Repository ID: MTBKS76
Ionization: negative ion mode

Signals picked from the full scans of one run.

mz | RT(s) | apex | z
562.112 | 601 | 1.5e3 | -
943.317 | 604 | 2.8e3 | -
528.167 | 604 | 2.4e3 | -
833.361 | 604 | 2.3e3 | 1
697.214 | 604 | 2.0e3 | -
876.332 | 606 | 6.9e3 | -
288.947 | 606 | 3.9e3 | -
568.073 | 609 | 3.4e3 | -
857.212 | 609 | 2.3e3 | -
1135.662 | 609 | 2.1e3 | -
649.368 | 609 | 2.0e3 | 1
697.173 | 611 | 8.0e3 | 1
314.593 | 611 | 3.2e3 | -
651.167 | 611 | 2.3e3 | -
460.914 | 611 | 2.0e3 | -
821.213 | 611 | 1.9e3 | -
209.730 | 611 | 1.6e3 | -
160.957 | 614 | 3.1e3 | -
207.060 | 614 | 2.1e3 | -
713.148 | 614 | 2.1e3 | -
219.966 | 614 | 1.8e3 | -
423.061 | 614 | 1.8e3 | -
293.049 | 614 | 1.7e3 | -
416.090 | 616 | 5.0e3 | 1
179.056 | 616 | 4.0e3 | -
380.129 | 616 | 3.6e3 | -
399.026 | 616 | 2.7e3 | -
877.335 | 616 | 2.5e3 | -
286.950 | 619 | 6.2e3 | -
440.929 | 619 | 2.9e3 | -
462.911 | 619 | 2.7e3 | 1
222.956 | 619 | 2.3e3 | -
302.924 | 619 | 2.2e3 | -
590.055 | 619 | 2.2e3 | -
438.932 | 619 | 2.1e3 | -
835.358 | 619 | 1.6e3 | -
727.383 | 622 | 2.8e3 | -
570.070 | 622 | 2.2e3 | -
348.920 | 622 | 2.2e3 | -
160.956 | 625 | 2.6e3 | -
446.987 | 627 | 1.3e4 | 1
576.128 | 627 | 7.3e3 | 1
295.005 | 627 | 2.9e3 | -
462.961 | 627 | 2.8e3 | -
262.994 | 627 | 1.8e3 | -
468.970 | 627 | 1.8e3 | -
592.102 | 627 | 1.6e3 | -
356.976 | 627 | 1.6e3 | -
273.023 | 629 | 1.3e4 | -
677.010 | 629 | 4.0e3 | -
288.997 | 629 | 3.8e3 | -
334.994 | 629 | 2.6e3 | -
608.154 | 629 | 2.1e3 | -
471.015 | 631 | 8.9e3 | 1
385.099 | 631 | 4.3e3 | -
804.152 | 631 | 2.2e3 | -
554.146 | 633 | 1.1e4 | -
1133.107 | 633 | 4.3e3 | -
1127.092 | 633 | 3.6e3 | -
1057.350 | 633 | 2.7e3 | -
324.985 | 633 | 2.0e3 | -
677.998 | 633 | 1.9e3 | -
308.941 | 633 | 1.7e3 | -
861.111 | 635 | 1.1e4 | 1
683.068 | 635 | 1.0e4 | -
401.034 | 635 | 1.0e4 | -
1036.369 | 635 | 8.9e3 | -
144.354 | 635 | 8.3e3 | -
586.172 | 635 | 6.2e3 | 1
699.043 | 635 | 5.3e3 | -
330.544 | 635 | 5.1e3 | -
547.152 | 635 | 4.9e3 | -
425.005 | 635 | 4.5e3 | -
327.535 | 635 | 3.5e3 | -
936.008 | 635 | 3.2e3 | 1
1117.136 | 635 | 2.8e3 | -
713.997 | 635 | 2.7e3 | -
303.012 | 635 | 2.1e3 | -
923.055 | 635 | 1.9e3 | -
657.024 | 635 | 1.6e3 | -
205.539 | 637 | 1.4e4 | -
473.000 | 637 | 7.8e3 | -
102.518 | 637 | 7.8e3 | -
693.018 | 637 | 6.9e3 | -
657.072 | 637 | 6.0e3 | -
378.134 | 637 | 6.0e3 | -
693.039 | 637 | 5.5e3 | -
137.027 | 637 | 5.4e3 | -
663.059 | 637 | 5.2e3 | -
885.099 | 637 | 5.0e3 | -
1111.124 | 637 | 4.9e3 | -
464.999 | 637 | 4.4e3 | -
474.998 | 637 | 4.1e3 | -
224.518 | 637 | 3.8e3 | -
584.177 | 637 | 3.8e3 | -
707.990 | 637 | 3.1e3 | 1
338.531 | 637 | 3.0e3 | -
606.159 | 637 | 2.9e3 | -
1095.155 | 637 | 2.7e3 | -
1149.081 | 637 | 2.7e3 | -
